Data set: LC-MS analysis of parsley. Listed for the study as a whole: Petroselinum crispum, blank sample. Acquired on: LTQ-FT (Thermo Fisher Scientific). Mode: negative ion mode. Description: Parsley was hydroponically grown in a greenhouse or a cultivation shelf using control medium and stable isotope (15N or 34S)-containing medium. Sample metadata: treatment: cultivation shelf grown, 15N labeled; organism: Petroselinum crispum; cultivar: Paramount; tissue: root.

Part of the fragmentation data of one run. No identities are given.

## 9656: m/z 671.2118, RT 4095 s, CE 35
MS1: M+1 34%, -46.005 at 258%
# ProductMz|Rel. Int.
667.8257|68
658.3958|84
655.2948|33
654.0673|100
640.3956|25
636.4916|28
635.5474|32
627.5723|52
626.6390|85
595.6891|42
589.5346|61
576.4255|45
575.3101|92
554.9898|50
552.9769|76
545.1639|27
524.2542|32
521.3736|100
520.3127|33
466.2070|61
460.5555|28
412.3859|35
409.4041|47
353.2258|40
347.0025|82
341.2264|35
324.0000|23
312.0056|30

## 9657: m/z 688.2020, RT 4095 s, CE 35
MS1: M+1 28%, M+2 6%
# ProductMz|Rel. Int.
657.0458|2
626.3649|100
625.2514|77
581.1517|3

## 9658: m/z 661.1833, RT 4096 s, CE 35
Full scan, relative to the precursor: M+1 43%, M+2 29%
# ProductMz|Rel. Int.
625.2761|100

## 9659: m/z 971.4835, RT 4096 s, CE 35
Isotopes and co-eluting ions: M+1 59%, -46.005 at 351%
# ProductMz|Rel. Int.
954.6083|100
948.6379|39
939.8540|34
884.0937|52
875.9343|12
872.3237|34
862.2063|13
836.2178|17
804.2758|31
798.2656|14
740.4010|25
714.6534|28
696.8930|10
684.0450|31
682.1887|16
664.1592|33
651.8619|14
627.6905|12
614.5316|23
549.0338|28
548.2915|21
510.3069|14
437.3923|28
346.1966|13

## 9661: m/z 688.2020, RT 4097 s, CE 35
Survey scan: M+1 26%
# ProductMz|Rel. Int.
626.2316|73
625.2950|100

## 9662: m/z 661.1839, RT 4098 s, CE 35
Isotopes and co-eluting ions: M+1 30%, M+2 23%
# ProductMz|Rel. Int.
625.3099|100

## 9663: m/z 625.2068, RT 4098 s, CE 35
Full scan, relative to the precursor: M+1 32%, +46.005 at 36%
# ProductMz|Rel. Int.
611.2355|6
507.1476|13
506.2180|71
505.3040|28
463.3544|12
462.2761|100
461.2319|38
447.1896|3
446.2237|2
386.1081|3
369.2922|16
368.1567|92
367.1681|72
354.1677|4
353.2069|5
343.2722|14
342.1962|84
341.1759|71
327.1636|4
326.2210|3
229.1620|2

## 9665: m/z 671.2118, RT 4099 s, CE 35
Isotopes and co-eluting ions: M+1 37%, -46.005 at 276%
# ProductMz|Rel. Int.
659.3186|8
658.3914|13
657.2581|17
655.8394|7
655.1893|35
641.3458|24
637.3757|19
629.3489|100
626.3622|11
610.8429|5
601.5912|5
577.2060|13
563.1666|6
543.3989|14
534.9979|16
533.3453|9
521.0867|7
519.1829|16
491.3784|8
413.3523|9
371.0976|16
355.1246|14
342.0955|10
325.3597|12
313.2423|5
289.1422|12
213.1104|13
197.1340|7

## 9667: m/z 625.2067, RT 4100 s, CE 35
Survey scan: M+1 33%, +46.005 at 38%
# ProductMz|Rel. Int.
507.1541|12
506.1964|74
505.1943|19
463.3258|16
462.2291|100
461.2354|32
447.3187|3
446.4065|4
386.1439|5
385.0665|2
369.2665|9
368.1783|85
367.1304|60
354.0859|5
353.1226|4
343.2425|12
342.1976|67
341.1561|65
327.2346|3
228.9469|2

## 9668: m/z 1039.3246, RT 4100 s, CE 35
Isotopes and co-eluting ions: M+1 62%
# ProductMz|Rel. Int.
955.2731|3
901.6490|4
889.3153|4
863.2922|88
845.2603|12
727.3065|100
713.1573|14
687.5352|3
683.1099|5
551.3538|9
537.2998|6
519.2247|4
501.2610|6
371.0764|3
311.1891|3

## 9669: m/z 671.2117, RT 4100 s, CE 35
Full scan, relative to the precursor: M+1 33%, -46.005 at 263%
# ProductMz|Rel. Int.
659.0712|76
655.1785|17
645.3169|42
641.4500|98
639.8482|17
637.2750|69
629.4503|67
627.3424|100
617.6567|17
611.7767|58
607.2770|26
592.4898|23
585.5219|29
576.3410|49
553.4848|44
541.3331|18
535.2970|37
527.8491|43
526.6942|17
499.5657|32
415.3170|32
404.8008|27
369.1713|26
364.0662|77
359.3635|22
354.9125|68
271.2631|22
262.0828|51

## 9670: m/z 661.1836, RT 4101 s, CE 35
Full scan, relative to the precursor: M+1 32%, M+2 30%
# ProductMz|Rel. Int.
626.3050|100

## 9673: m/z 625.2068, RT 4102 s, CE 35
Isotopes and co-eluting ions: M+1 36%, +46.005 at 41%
# ProductMz|Rel. Int.
611.2991|4
507.1834|10
506.1744|63
505.1597|17
463.2391|18
462.2403|100
461.2386|37
447.3519|2
446.5117|3
386.1732|3
385.1279|2
369.1683|12
368.1829|64
367.2321|52
354.2474|4
353.1093|6
343.1761|11
342.1911|61
341.2144|63
327.1785|3
326.1342|3
283.0417|3
282.1041|2

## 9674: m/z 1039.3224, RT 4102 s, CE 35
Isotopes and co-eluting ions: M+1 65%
# ProductMz|Rel. Int.
992.1746|3
926.3762|3
871.4124|5
863.3737|79
845.5085|8
727.2932|100
713.2286|14
687.4387|4
683.2935|4
677.2369|2
669.3600|2
665.0956|4
551.3390|3
537.1970|6
533.3606|6
507.1928|5
503.4710|2
311.0102|7

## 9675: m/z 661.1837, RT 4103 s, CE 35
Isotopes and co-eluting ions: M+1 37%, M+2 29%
# ProductMz|Rel. Int.
626.2611|100

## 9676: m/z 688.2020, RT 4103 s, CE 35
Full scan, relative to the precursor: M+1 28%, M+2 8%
# ProductMz|Rel. Int.
671.7260|4
645.6409|20
644.2035|3
627.3315|100
626.3052|85
625.4553|9
621.7466|2
581.0328|8
535.1788|4
534.1340|2
510.1414|4
461.2581|3
218.0873|7

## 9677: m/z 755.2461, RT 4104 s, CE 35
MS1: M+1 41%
# ProductMz|Rel. Int.
740.4555|2
737.2670|7
736.4404|2
721.6812|2
717.3922|3
710.8878|13
709.7859|5
695.2053|9
693.2813|3
657.2131|2
653.4745|2
646.1369|3
636.2136|5
627.6176|3
625.3245|100
617.5529|9
495.3603|2
446.3861|3
221.0173|2

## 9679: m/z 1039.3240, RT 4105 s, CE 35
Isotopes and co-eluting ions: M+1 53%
# ProductMz|Rel. Int.
995.2201|3
993.1837|6
976.2161|3
948.6576|5
947.2604|4
889.4088|4
863.8657|2
863.2571|80
845.1366|14
727.2587|100
713.2310|21
709.3710|4
683.7219|3
669.2992|2
666.6267|2
597.3337|2
551.3501|21
533.1195|3
519.3807|2
507.2485|13
505.3208|2
501.0863|2
429.1700|2
369.4146|3
311.2025|7
297.3139|3

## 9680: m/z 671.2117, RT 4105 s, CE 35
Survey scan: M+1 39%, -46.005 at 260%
# ProductMz|Rel. Int.
659.1234|53
655.7482|77
651.1965|78
637.1147|72
636.4274|41
627.2108|87
625.8090|37
611.3499|59
552.3526|54
542.8980|56
539.0878|36
525.5424|64
516.8585|38
510.2216|37
499.3626|47
495.5406|87
477.4371|58
464.2534|50
455.4664|68
449.1556|100
414.3724|83
371.2888|67
329.2281|53
317.3076|54
314.0788|51
309.2533|61
281.1212|45
256.7934|36

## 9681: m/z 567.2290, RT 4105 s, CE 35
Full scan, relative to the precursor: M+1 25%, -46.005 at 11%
# ProductMz|Rel. Int.
550.1922|4
549.3071|52
539.3633|3
538.5164|28
533.1618|4
529.6766|8
529.0555|12
522.6395|12
521.1188|16
502.7112|11
489.4500|16
487.5507|7
481.0408|14
471.4511|12
427.1404|10
403.4808|8
359.2605|14
337.2944|5
325.2454|16
321.2191|5
309.1537|100
307.0757|8
289.0140|4
286.1047|4
276.2273|5
274.9727|41
257.2286|25
255.2087|8

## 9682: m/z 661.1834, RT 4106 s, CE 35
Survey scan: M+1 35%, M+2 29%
# ProductMz|Rel. Int.
626.2976|100
616.0717|3

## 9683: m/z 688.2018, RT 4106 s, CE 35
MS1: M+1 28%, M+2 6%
# ProductMz|Rel. Int.
671.3030|3
659.1702|12
644.7107|3
631.1215|6
627.4785|72
626.3682|100
625.3712|23
622.8655|8
617.1695|3
605.2343|4
586.0423|3
584.2216|2
555.9832|5
549.2903|5
538.2902|4
532.0284|2
445.2750|5
431.3484|6
385.2227|3
326.0101|3
279.0172|2
255.0914|2

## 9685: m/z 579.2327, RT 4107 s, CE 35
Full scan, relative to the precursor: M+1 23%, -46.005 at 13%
# ProductMz|Rel. Int.
561.2477|57
535.3099|88
533.2285|26
519.2230|75
517.3586|20
475.2603|17
473.3134|27
461.2850|21
449.3060|11
443.1542|9
435.4763|18
407.3093|14
399.2422|14
389.2625|44
387.1405|11
385.3514|8
377.1799|23
371.3452|25
361.3640|40
360.4277|15
359.3321|26
345.2279|14
341.4155|10
335.4106|21
321.2607|8
317.2722|20
303.2022|100
217.1684|11

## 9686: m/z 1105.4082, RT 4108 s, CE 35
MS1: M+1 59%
# ProductMz|Rel. Int.
1087.2922|100
1069.4236|19
1057.4976|29
963.7850|3
963.1747|29
929.4781|2
923.1982|3
909.3345|12
891.4016|2
747.3580|2
727.6045|2
725.3707|4
713.4713|16
699.4508|3
537.3619|3
531.3893|3

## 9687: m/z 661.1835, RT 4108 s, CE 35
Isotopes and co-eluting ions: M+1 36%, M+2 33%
# ProductMz|Rel. Int.
644.4196|3
627.2881|45
625.3786|100
617.8506|2
617.0325|5
399.4238|4
329.3961|3

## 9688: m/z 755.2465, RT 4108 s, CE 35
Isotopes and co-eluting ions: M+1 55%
# ProductMz|Rel. Int.
752.8036|6
737.8404|9
737.1907|11
733.4393|3
718.7668|9
717.1667|8
711.4332|8
708.9024|16
695.5638|12
684.0231|3
679.4941|8
637.2697|11
635.0865|2
625.2832|100
533.4932|9
511.3425|4
503.2141|3
500.1157|3
497.0580|2
463.0095|2
442.2009|2
441.1317|5

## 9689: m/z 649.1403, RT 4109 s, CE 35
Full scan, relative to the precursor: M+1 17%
# ProductMz|Rel. Int.
647.5581|25
640.3243|19
634.3421|17
631.2833|37
628.8762|9
618.2064|4
614.3737|8
607.7032|32
605.3625|100
603.4774|34
602.7943|33
577.1503|13
561.5555|15
527.2540|7
519.6326|10
465.2878|5
443.3456|5
437.2523|11
431.0390|4
390.1255|16
368.1617|4
367.3703|15
319.2889|4
311.0818|4
289.1789|11
271.2337|7
260.0559|4
227.0947|6

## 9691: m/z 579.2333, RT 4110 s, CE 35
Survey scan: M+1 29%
# ProductMz|Rel. Int.
561.3630|29
535.2795|93
519.2931|77
518.6650|14
517.2885|16
491.4146|15
475.1442|10
473.2611|19
461.3121|18
449.0660|15
443.2345|14
419.1317|10
407.2257|18
405.4688|18
389.2869|35
387.3123|13
377.4586|26
376.8535|17
375.3857|13
361.2217|31
360.2198|43
359.2377|32
343.3483|16
321.3171|16
317.3672|38
303.3208|100
291.1899|16
219.0362|15

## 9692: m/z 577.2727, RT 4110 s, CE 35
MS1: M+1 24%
# ProductMz|Rel. Int.
559.0526|10
533.4237|4
531.1407|3
459.3577|4
446.9932|17
415.2786|2
359.2642|100
251.2330|2
217.1391|2

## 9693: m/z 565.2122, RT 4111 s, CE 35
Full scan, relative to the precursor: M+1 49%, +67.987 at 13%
# ProductMz|Rel. Int.
547.2442|100
531.2506|8
521.1364|26
519.2883|10
513.1295|24
505.4150|14
493.1669|16
491.1638|11
487.3812|17
486.1733|13
469.3486|87
461.1061|8
445.4152|27
444.2451|13
423.1989|10
418.3268|12
417.4711|8
405.3995|8
397.8101|9
386.1369|13
385.3672|7
363.7137|15
311.2725|15
309.1107|8
271.2466|46
270.1678|12
268.9543|53
174.9603|20

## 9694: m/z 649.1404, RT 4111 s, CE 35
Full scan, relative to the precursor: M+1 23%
# ProductMz|Rel. Int.
631.2664|26
630.1558|3
629.2944|2
626.8896|9
622.4007|2
617.3796|3
605.1832|100
603.1610|7
602.3698|6
581.0756|4
575.5258|4
559.5041|5
557.1081|2
554.5645|2
521.1422|4
485.0063|2
475.3309|2
465.2769|3
404.8251|2
323.2520|3
319.0759|4
275.2111|3

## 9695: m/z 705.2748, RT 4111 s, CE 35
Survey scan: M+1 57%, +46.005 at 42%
# ProductMz|Rel. Int.
686.6320|2
661.3038|3
617.3868|66
616.1035|3
599.1649|5
573.4639|3
551.3016|4
447.2225|20
446.4880|4
369.0930|4
359.2064|100
341.2495|20
327.3102|5

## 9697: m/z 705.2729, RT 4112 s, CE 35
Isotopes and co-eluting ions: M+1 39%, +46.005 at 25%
# ProductMz|Rel. Int.
661.5411|3
617.3002|62
599.5094|3
573.4785|7
447.2727|23
369.4290|6
359.1718|100
358.3292|5
341.2508|21
327.2495|8

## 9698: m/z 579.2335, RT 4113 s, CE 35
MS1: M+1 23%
# ProductMz|Rel. Int.
561.3813|14
535.1615|57
519.1895|65
517.1776|26
491.2921|24
483.3040|14
475.2714|15
473.4312|14
461.3613|18
460.7192|11
443.4129|24
431.5031|9
407.1963|24
389.1835|30
387.2411|25
377.2631|18
371.2842|10
365.2816|8
361.1611|25
360.2764|20
359.2603|23
347.2261|9
343.3428|11
321.1284|20
317.3215|35
309.1510|9
303.3083|100
291.3300|10

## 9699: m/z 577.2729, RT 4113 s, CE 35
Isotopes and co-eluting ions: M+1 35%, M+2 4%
# ProductMz|Rel. Int.
559.1978|3
533.1802|5
459.2003|4
447.1267|17
371.2628|2
359.3011|100
217.0017|5
173.1084|3

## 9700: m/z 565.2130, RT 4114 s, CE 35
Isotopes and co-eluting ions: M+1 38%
# ProductMz|Rel. Int.
547.2911|50
531.2808|13
529.2154|4
527.8959|9
521.2435|22
513.3572|39
505.6183|10
501.4778|6
491.3856|8
487.3406|12
469.4064|100
455.3477|5
451.0471|9
449.3834|6
447.5346|5
433.2076|6
429.1959|9
419.3619|15
385.2829|17
321.3979|5
310.8916|27
295.2860|5
271.1234|39
270.1972|6
269.1868|35
234.0090|7
217.2616|4
213.1622|9

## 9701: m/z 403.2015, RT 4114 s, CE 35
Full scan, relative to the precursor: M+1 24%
# ProductMz|Rel. Int.
385.1700|3
359.2915|100
357.1734|4
341.2834|2
339.4021|3
315.3204|6
275.2842|6
273.1968|3
255.2327|3
234.0603|2
203.2070|2
194.2340|2

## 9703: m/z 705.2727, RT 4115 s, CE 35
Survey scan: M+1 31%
# ProductMz|Rel. Int.
686.2972|3
661.3810|3
617.3491|43
616.7239|8
609.5656|3
573.6940|5
447.1732|19
369.3293|3
359.2347|100
358.3322|9
341.1053|20
327.2957|5

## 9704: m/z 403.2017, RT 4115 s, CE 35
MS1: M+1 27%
# ProductMz|Rel. Int.
385.3342|2
359.2449|100
357.1891|4
341.3880|4
315.3409|4
287.2805|2
275.3039|6
273.2560|3
255.2205|5
234.2034|3
203.2471|4
189.1326|2
165.0828|3

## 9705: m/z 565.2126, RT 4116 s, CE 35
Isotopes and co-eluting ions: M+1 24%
# ProductMz|Rel. Int.
556.4744|12
547.1417|39
545.3674|27
531.2631|19
528.2283|11
521.4176|100
518.4622|12
517.6769|11
513.3516|10
510.9475|12
505.3592|13
503.3167|11
489.2081|16
487.2722|29
477.4619|20
469.4509|75
435.2661|33
417.4548|14
411.2115|11
399.3716|16
392.3967|11
353.1620|15
337.1844|16
271.2538|22
270.2834|11
269.1414|38
234.8458|23
216.9882|13

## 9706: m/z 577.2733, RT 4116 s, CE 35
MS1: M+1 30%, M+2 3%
# ProductMz|Rel. Int.
558.9760|3
533.4477|3
531.6834|3
447.2485|10
446.4858|4
360.2927|3
359.3204|100
263.0947|4
251.1218|3
217.0695|8

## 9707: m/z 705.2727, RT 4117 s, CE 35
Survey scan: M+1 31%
# ProductMz|Rel. Int.
687.8538|4
661.5845|3
643.4914|4
618.3836|33
617.2968|53
607.5314|2
574.4030|2
573.3430|4
448.2346|5
447.1805|18
369.2520|3
360.2184|25
359.1052|100
342.2025|5
341.1478|15
327.1769|9

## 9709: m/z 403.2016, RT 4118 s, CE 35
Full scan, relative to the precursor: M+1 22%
# ProductMz|Rel. Int.
359.2470|100
357.2434|3
341.3609|3
315.2399|6
275.1695|7
273.2295|2
255.2363|4
203.1950|4
165.1160|2

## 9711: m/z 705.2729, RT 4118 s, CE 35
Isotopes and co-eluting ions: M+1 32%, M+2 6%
# ProductMz|Rel. Int.
661.7106|5
618.2948|28
617.3677|50
574.4877|3
573.3677|5
448.3428|5
447.1765|18
369.3113|4
360.1473|22
359.1389|100
342.2376|3
341.2657|16
328.2425|3
327.1919|5

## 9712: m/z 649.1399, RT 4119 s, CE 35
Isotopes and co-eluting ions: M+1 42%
# ProductMz|Rel. Int.
631.1034|14
618.5103|11
617.6474|13
614.2440|8
605.8687|3
605.2651|100
604.6616|17
603.0698|19
559.5294|9
558.7901|7
557.4390|4
545.2719|2
543.1727|3
520.9673|4
519.3875|7
494.4180|5
457.2773|2
443.1754|3
427.1569|2
415.0411|2
405.3658|3
398.8790|3
397.3486|3
324.2139|11
308.0861|5
234.9704|7

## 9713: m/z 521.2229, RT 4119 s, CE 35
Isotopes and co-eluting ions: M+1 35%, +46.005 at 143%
# ProductMz|Rel. Int.
503.4650|4
502.8077|6
487.3234|100
485.2203|3
475.1346|3
469.3188|8
443.3953|4
411.3922|8
393.0510|7
357.1222|2
263.0558|3

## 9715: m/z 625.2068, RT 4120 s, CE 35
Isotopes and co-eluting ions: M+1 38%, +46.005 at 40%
# ProductMz|Rel. Int.
505.1035|13
461.2200|100
429.2458|4
367.1774|10
353.2932|3
341.0599|19
297.1871|3
282.1059|8
281.1477|3

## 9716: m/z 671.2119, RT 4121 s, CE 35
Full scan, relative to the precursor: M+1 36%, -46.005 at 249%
# ProductMz|Rel. Int.
653.5090|100
641.2794|28
639.5779|9
627.9177|8
627.2798|22
626.4221|14
625.0126|14
610.8716|8
609.4839|19
582.9747|58
579.5573|21
575.3153|28
551.0746|15
541.0092|11
534.9417|9
533.0587|31
531.6976|18
519.4894|36
487.4443|8
452.5427|9
451.1273|20
411.3866|12
403.1420|11
383.3932|15
369.0411|26
357.1158|18
341.2596|13
316.9352|10

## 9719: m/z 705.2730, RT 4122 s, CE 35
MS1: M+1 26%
# ProductMz|Rel. Int.
687.5987|3
661.2930|4
618.4053|43
617.3130|47
599.4118|2
574.4780|3
573.1280|2
551.3135|3
463.2932|2
448.0950|5
447.2003|11
369.2070|5
360.2074|25
359.1347|100
342.0931|5
341.1839|13
328.2787|3
327.2242|7

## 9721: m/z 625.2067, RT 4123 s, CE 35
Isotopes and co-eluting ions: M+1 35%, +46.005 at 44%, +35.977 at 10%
# ProductMz|Rel. Int.
505.1613|15
461.2090|100
429.2934|4
367.1676|9
353.1002|3
341.0956|18
297.1553|2
282.1439|8
281.0406|3

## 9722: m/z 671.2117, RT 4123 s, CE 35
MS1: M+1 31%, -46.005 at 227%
# ProductMz|Rel. Int.
661.9172|24
656.3247|74
653.3981|38
648.8764|56
634.5563|36
627.4276|100
621.3352|26
615.5269|33
608.4767|44
607.5068|34
588.9890|20
586.5927|43
576.7990|63
544.3523|19
528.8394|30
519.3526|32
512.2983|42
507.4101|27
488.9673|40
487.4508|57
463.4287|23
412.7046|20
382.9921|23
357.1997|67
356.3801|22
291.2220|27
285.0670|21
275.7341|28
